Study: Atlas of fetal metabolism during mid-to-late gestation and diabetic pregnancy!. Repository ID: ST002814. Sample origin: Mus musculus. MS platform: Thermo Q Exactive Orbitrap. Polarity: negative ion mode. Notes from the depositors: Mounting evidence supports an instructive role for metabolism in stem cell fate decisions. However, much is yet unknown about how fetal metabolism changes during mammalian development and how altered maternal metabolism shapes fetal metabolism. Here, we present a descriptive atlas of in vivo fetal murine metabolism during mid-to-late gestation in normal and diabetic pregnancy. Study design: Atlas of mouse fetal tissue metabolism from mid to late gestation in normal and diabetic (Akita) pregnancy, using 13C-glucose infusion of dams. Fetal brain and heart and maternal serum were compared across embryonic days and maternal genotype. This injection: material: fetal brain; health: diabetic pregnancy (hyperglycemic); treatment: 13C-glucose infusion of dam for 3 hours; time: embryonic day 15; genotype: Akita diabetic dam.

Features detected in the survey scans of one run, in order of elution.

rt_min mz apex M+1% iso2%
7.16 226.0476 1.2e5 - -
7.16 106.9792 1.1e5 - -
7.16 881.1655 8.7e4 - -
7.16 81.9514 8.5e4 - -
7.16 369.1105 7.9e4 - -
7.16 207.9887 7.7e4 - -
7.16 93.9712 7.1e4 - -
7.16 508.1194 5.8e4 - -
7.16 385.1055 5.7e4 - -
7.21 167.9960 2.3e5 - -
7.21 249.1284 1.9e5 - -
7.21 632.1152 1.8e5 - -
7.21 880.1482 1.5e5 - -
7.21 309.1205 1.4e5 - -
7.21 299.1006 1.4e5 - -
7.21 149.9853 1.2e5 - -
7.21 182.9359 1.1e5 - -
7.21 182.9908 1.1e5 - -
7.21 128.0061 9.3e4 - -
7.21 116.0338 8.2e4 - -
7.21 438.1477 6.8e4 - -
7.21 912.1290 6.1e4 - -
7.21 248.9660 5.3e4 - -
7.26 130.1007 2.6e5 - -
7.26 88.0480 2.5e5 - -
7.26 362.0770 2.1e5 - -
7.26 315.0495 2.0e5 - -
7.26 402.1631 2.0e5 - -
7.26 126.0388 1.4e5 - -
7.26 423.0940 1.4e5 - -
7.26 366.0833 1.4e5 - -
7.26 270.0646 1.3e5 - -
7.26 886.2025 1.1e5 - -
7.26 236.0039 9.6e4 - -
7.26 286.9772 8.7e4 - -
7.26 299.9021 6.8e4 - -
7.31 299.0314 2.6e5 - -
7.31 307.1139 2.5e5 - -
7.31 130.0442 2.5e5 - -
7.31 277.0581 2.3e5 - -
7.31 130.0656 1.9e5 - -
7.31 425.0528 1.7e5 - -
7.31 761.1884 1.7e5 - -
7.31 353.0950 1.3e5 - -
7.31 248.9749 1.2e5 - -
7.31 321.1047 9.8e4 - -
7.31 184.0713 6.3e4 - -
7.31 550.0669 6.1e4 - -
7.31 73.5671 5.6e4 - -
7.31 347.0249 5.1e4 - -
7.36 124.0265 2.7e5 - -
7.36 175.0109 2.6e5 - -
7.36 175.0076 2.5e5 - -
7.36 112.9865 2.5e5 - -
7.36 123.9942 2.4e5 - -
7.36 131.0577 2.4e5 - -
7.36 313.1344 2.1e5 33 -
7.36 562.1768 2.1e5 - -
7.36 145.0540 1.9e5 - -
7.36 392.2001 1.8e5 - -
7.36 145.0658 1.6e5 - -
7.36 131.0335 1.5e5 - -
7.36 556.1218 1.5e5 - -
7.36 319.0774 1.2e5 - -
7.36 182.0648 1.1e5 - -
7.36 182.9882 1.1e5 - -
7.36 767.2428 1.0e5 - -
7.36 96.9760 1.0e5 - -
7.36 322.0883 9.2e4 - -
7.36 89.0360 8.9e4 - -
7.36 322.0204 8.3e4 - -
7.36 315.1411 7.8e4 - -
7.36 283.1129 7.7e4 - -
7.36 667.1170 7.0e4 - -
7.36 300.0953 6.7e4 - -
7.36 517.2139 6.3e4 - -
7.36 276.0847 5.2e4 - -
7.36 85.9990 5.1e4 - -
7.41 228.0803 2.3e5 - -
7.41 125.0164 2.3e5 - -
7.41 130.0995 2.2e5 - -
7.41 180.0583 2.1e5 - -
7.41 146.0578 2.1e5 - -
7.41 337.0881 2.0e5 - -
7.41 175.0567 2.0e5 - -
7.41 152.0428 1.8e5 - -
7.41 238.0196 1.8e5 - -
7.41 105.0364 1.6e5 - -
7.41 253.0014 1.5e5 - -
7.41 143.0336 1.5e5 - -
7.41 91.0297 1.4e5 - -
7.41 181.0618 1.3e5 - -
7.41 123.0471 1.3e5 - -
7.41 150.0773 1.2e5 - -
7.41 331.1443 1.1e5 - -
7.41 74.0224 1.1e5 - -
7.41 73.5678 1.0e5 - -
7.41 292.0580 9.8e4 - -
7.41 304.0779 9.3e4 - -
7.41 522.0861 9.2e4 - -
7.41 321.0451 7.4e4 - -
7.41 413.1554 7.4e4 - -
7.41 146.0169 4.9e4 - -
7.41 241.0109 4.8e4 - -
7.46 175.0387 2.7e5 - -
7.46 175.0046 2.4e5 - -
7.46 118.0396 2.3e5 - -
7.46 145.0547 2.1e5 - -
7.46 325.1243 2.0e5 - -
7.46 167.0423 1.6e5 - -
7.46 376.1004 1.5e5 29 -
7.46 145.0818 1.3e5 - -
7.46 121.0393 1.3e5 - -
7.46 114.0264 1.2e5 - -
7.46 102.0263 9.1e4 - -
7.46 808.1683 8.4e4 - -
7.46 145.0367 8.2e4 - -
7.46 115.0298 7.6e4 - -
7.46 350.9832 7.5e4 - -
7.46 242.0968 6.7e4 - -
7.46 327.1311 6.4e4 - -
7.46 95.0123 3.6e4 - -
7.51 378.0714 2.0e5 - -
7.51 365.1343 1.2e5 - -
7.51 167.0644 1.2e5 - -
7.51 236.0765 1.1e5 - -
7.51 321.1294 1.1e5 - -
7.51 326.1278 8.7e4 - -
7.51 350.8797 8.7e4 - -
7.51 120.0368 8.0e4 - -
7.51 173.9549 7.6e4 - -
7.51 302.0984 5.4e4 - -
7.51 389.1197 4.6e4 - -
7.51 341.0501 4.0e4 - -
7.56 382.5492 1.7e5 - -
7.56 471.1038 1.6e5 - -
7.56 220.0726 1.6e5 - -
7.56 188.1026 1.4e5 - -
7.56 417.0941 1.1e5 - -
7.56 383.0991 1.1e5 - -
7.56 254.6972 9.2e4 - -
7.56 174.0759 8.0e4 - -
7.56 394.0979 7.5e4 - -
7.56 196.0276 7.1e4 - -
7.56 278.0331 7.1e4 - -
7.56 155.0643 6.5e4 - -
7.56 414.0837 4.2e4 - -
7.61 221.0760 1.6e5 - -
7.61 219.0691 1.5e5 - -
7.61 393.0472 1.1e5 - -
7.61 766.1063 9.0e4 - -
7.61 222.0795 7.9e4 - -
7.61 465.1008 7.7e4 - -
7.61 265.0195 5.9e4 - -
7.61 173.9908 4.6e4 - -
7.61 199.1690 3.7e4 - -
7.66 468.1112 1.8e5 - -
7.66 482.1074 1.7e5 - -
7.66 306.0940 1.4e5 - -
7.66 306.0904 1.4e5 - -
7.66 306.0214 1.2e5 - -
7.66 339.0841 1.1e5 - -
7.66 306.1391 1.1e5 - -
7.66 328.0575 8.6e4 - -
7.66 145.0492 7.7e4 - -
7.66 481.0992 6.2e4 - -
7.66 135.5394 5.8e4 - -
7.66 306.0993 5.2e4 - -
7.66 299.0236 3.9e4 - -
7.71 337.0769 2.2e5 - -
7.71 593.1423 2.1e5 51 30
7.71 324.0837 2.1e5 31 -
7.71 264.1083 1.9e5 - -
7.71 521.1304 1.5e5 - -
7.71 444.1709 1.4e5 - -
7.71 272.0883 1.4e5 - -
7.71 328.1272 1.3e5 - -
7.71 281.0444 1.3e5 - -
7.71 358.0902 9.1e4 - -
7.71 599.1628 9.0e4 - -
7.71 614.1568 7.5e4 - -
7.71 308.0416 5.9e4 - -
7.71 153.5313 5.6e4 - -
7.71 76.5190 5.1e4 - -
7.71 353.0720 5.0e4 - -
7.71 157.0491 4.6e4 - -
7.71 263.0087 4.5e4 - -
7.75 313.1276 2.5e5 - -
7.75 95.9602 2.2e5 - -
7.75 146.0507 1.9e5 - -
7.75 340.0782 1.8e5 - -
7.75 244.0985 1.3e5 - -
7.75 96.9765 1.2e5 - -
7.75 339.0629 1.2e5 - -
7.75 191.0654 1.2e5 - -
7.75 290.0620 1.0e5 - -
7.75 286.1861 1.0e5 - -
7.75 286.0761 8.6e4 - -
7.75 214.1295 8.6e4 - -
7.75 271.0597 8.1e4 - -
7.75 214.0809 7.9e4 - -
7.75 152.0008 5.6e4 - -
7.75 501.1143 5.1e4 - -
7.75 144.0652 5.0e4 - -
7.75 326.1087 4.8e4 - -
7.75 102.0816 4.8e4 - -
7.75 295.0929 3.8e4 - -
7.80 475.1449 1.9e5 - -
7.80 148.0315 1.8e5 - -
7.80 96.9572 1.2e5 - -
7.80 204.0503 9.2e4 - -
7.80 293.0985 7.3e4 - -
7.80 150.0547 7.0e4 - -
7.80 250.0924 6.4e4 - -
7.80 328.1162 4.6e4 - -
7.80 284.2668 4.0e4 - -
7.80 148.0267 3.9e4 - -
7.80 322.0680 3.8e4 - -
7.80 140.0103 3.4e4 - -
7.85 96.9425 2.3e5 - -
7.85 105.0646 2.2e5 - -
7.85 243.9563 2.1e5 - -
7.85 247.0927 1.4e5 - -
7.85 244.0168 1.4e5 - -
7.85 244.0685 1.2e5 - -
7.85 96.9582 1.1e5 - -
7.85 472.1349 1.1e5 - -
7.85 361.1007 9.9e4 - -
7.85 170.0331 8.0e4 - -
7.85 213.9637 7.9e4 - -
7.85 244.1635 6.6e4 - -
7.85 294.1014 6.0e4 - -
7.85 522.1288 5.9e4 - -
7.85 181.9917 5.5e4 - -
7.85 544.1662 5.2e4 - -
7.85 96.9817 5.2e4 - -
7.85 244.0082 5.1e4 - -
7.85 295.1047 5.0e4 - -
7.85 72.0077 3.7e4 - -
7.85 182.9293 3.2e4 - -
7.85 84.0441 2.9e4 - -
7.90 148.0985 2.6e5 - -
7.90 146.0518 2.5e5 - -
7.90 146.0259 2.3e5 - -
7.90 147.0946 2.3e5 - -
7.90 228.0632 2.3e5 - -
7.90 147.0419 2.2e5 - -
7.90 145.9997 1.7e5 - -
7.90 168.0267 1.7e5 - -
7.90 148.0453 1.6e5 - -
7.90 148.0574 1.4e5 - -
7.90 548.1890 1.3e5 - -
7.90 154.0259 1.2e5 - -
7.90 226.0476 1.1e5 - -
7.90 294.0503 1.0e5 - -
7.90 146.0361 1.0e5 - -
7.90 245.0557 9.7e4 - -
7.90 180.9510 7.7e4 - -
7.90 242.0790 7.6e4 - -
7.90 149.1022 7.5e4 - -
7.90 146.0331 7.2e4 - -
7.90 266.0406 7.1e4 - -
7.90 661.2363 6.7e4 - -
7.90 478.1701 6.2e4 - -
7.90 349.1194 6.0e4 - -
7.90 351.0933 6.0e4 - -
7.90 476.1635 5.2e4 - -
7.90 317.0869 4.4e4 - -
7.90 352.0779 4.4e4 - -
7.90 477.1668 3.8e4 - -
7.90 209.0686 3.7e4 - -
7.90 138.9788 3.6e4 - -
7.95 174.1027 2.0e5 - -
7.95 174.0232 1.5e5 - -
7.95 136.0418 9.8e4 - -
7.95 146.0678 8.8e4 - -
7.95 174.0210 8.8e4 - -
7.95 169.0298 7.5e4 - -
7.95 659.2294 7.3e4 - -
7.95 244.1104 6.2e4 - -
7.95 423.0288 5.5e4 - -
7.95 337.1274 5.3e4 - -
7.95 147.0725 3.7e4 - -
7.95 304.1143 3.4e4 - -
7.95 157.0602 3.0e4 - -
8.00 272.0533 1.6e5 - -
8.00 131.9879 1.2e5 - -
8.00 96.9785 1.1e5 - -
8.00 343.0899 1.1e5 - -
8.00 132.9911 2.8e4 - -
8.00 86.0233 2.6e4 - -
8.05 334.1246 2.3e5 15 -
8.05 357.1058 2.1e5 - -
8.05 96.9937 1.4e5 - -
8.05 182.9547 9.0e4 - -
8.05 343.1264 7.9e4 - -
8.05 244.0201 7.4e4 - -
8.05 382.0996 7.4e4 - -
8.05 374.0850 5.5e4 - -
8.05 133.0725 4.4e4 - -
8.05 267.0721 4.2e4 - -
8.05 133.0259 4.1e4 - -
8.05 392.0954 3.8e4 - -
8.05 389.0953 2.8e4 - -
8.05 352.0965 2.7e4 - -
8.05 213.0773 2.4e4 - -
8.05 133.9937 2.3e4 - -
8.10 166.0280 2.7e5 - -
8.10 315.0951 2.1e5 - -
8.10 174.0689 1.6e5 - -
8.10 316.0987 8.4e4 - -
8.10 532.1532 6.3e4 - -
8.10 308.0617 5.6e4 - -
8.10 317.1021 5.6e4 - -
8.10 243.0977 5.2e4 - -
8.10 247.0384 2.8e4 - -
8.15 174.0544 1.9e5 - -
8.15 132.0687 1.5e5 - -
8.15 196.0212 1.1e5 - -
8.15 304.0779 7.9e4 - -
8.15 182.9376 7.4e4 - -
8.15 142.0495 6.5e4 - -
8.15 329.0596 6.3e4 - -
8.15 283.0974 6.0e4 - -
8.15 132.0328 5.6e4 - -
8.15 296.0814 3.6e4 - -
8.15 132.0082 3.5e4 - -
8.15 117.0089 3.2e4 - -
8.15 303.0579 3.2e4 - -
8.15 133.0163 2.7e4 - -
8.15 144.0109 2.6e4 - -
8.21 131.0335 1.2e5 - -
8.21 397.1286 9.1e4 - -
8.21 159.0284 8.1e4 - -
8.21 354.0714 7.9e4 - -
8.21 306.0504 6.8e4 - -
8.21 154.0109 6.3e4 - -
8.21 287.0493 4.0e4 - -
8.21 268.0854 3.5e4 - -
8.21 328.0574 2.6e4 - -
8.21 105.0543 2.5e4 - -
8.26 349.0636 1.7e5 - -
8.26 304.0435 1.6e5 - -
8.26 162.0217 1.1e5 - -
8.26 162.0394 1.0e5 - -
8.26 190.9479 8.8e4 - -
8.26 305.0466 8.8e4 - -
8.26 206.0117 8.5e4 - -
8.26 307.0534 7.3e4 - -
8.26 260.0227 6.7e4 - -
8.26 146.9809 5.8e4 - -
8.26 549.0988 5.6e4 - -
8.26 170.9454 4.9e4 - -
8.26 308.0979 4.1e4 - -
8.26 304.0605 4.1e4 - -
8.26 191.0258 4.0e4 - -
8.26 128.9792 3.9e4 - -
8.26 208.0455 3.6e4 - -
8.26 208.9485 3.4e4 - -
8.26 357.0817 2.5e4 - -
8.26 144.0288 2.4e4 - -
8.26 126.0294 2.3e4 - -
8.31 343.0191 1.7e5 27 22
8.31 409.0420 1.3e5 - -
8.31 182.9548 9.4e4 - -
8.31 558.0625 8.9e4 - -
8.31 274.1038 8.6e4 - -
8.31 346.0296 8.2e4 - -
8.31 341.1079 7.1e4 - -
8.31 192.9870 6.9e4 - -
8.31 248.9830 5.8e4 - -
8.31 130.9972 5.5e4 - -
8.31 391.0315 4.9e4 - -
8.31 194.0114 4.9e4 - -
8.31 149.0327 4.9e4 - -
8.31 468.1277 4.3e4 - -
8.31 478.0881 3.8e4 - -
8.31 165.0319 3.5e4 - -
8.31 131.0222 3.1e4 - -
8.31 474.1472 2.5e4 - -
8.31 134.9597 2.0e4 - -
8.36 427.0522 1.4e5 - -
8.36 229.0822 1.1e5 - -
8.36 203.0662 9.9e4 - -
8.36 191.0880 8.9e4 - -
8.36 224.0225 8.0e4 - -
8.36 191.0098 7.1e4 - -
8.36 390.9805 7.0e4 - -
8.36 147.0752 6.5e4 - -
8.36 313.0033 6.4e4 - -
8.36 337.0406 6.3e4 - -
8.36 355.0510 6.2e4 - -
8.36 129.0573 4.2e4 - -
8.36 147.0088 4.1e4 - -
8.36 160.0236 3.9e4 - -
8.36 382.9948 3.7e4 - -
8.36 408.0457 3.4e4 - -
8.36 225.0260 3.1e4 - -
8.36 789.1374 3.1e4 - -
8.36 112.0107 2.3e4 - -
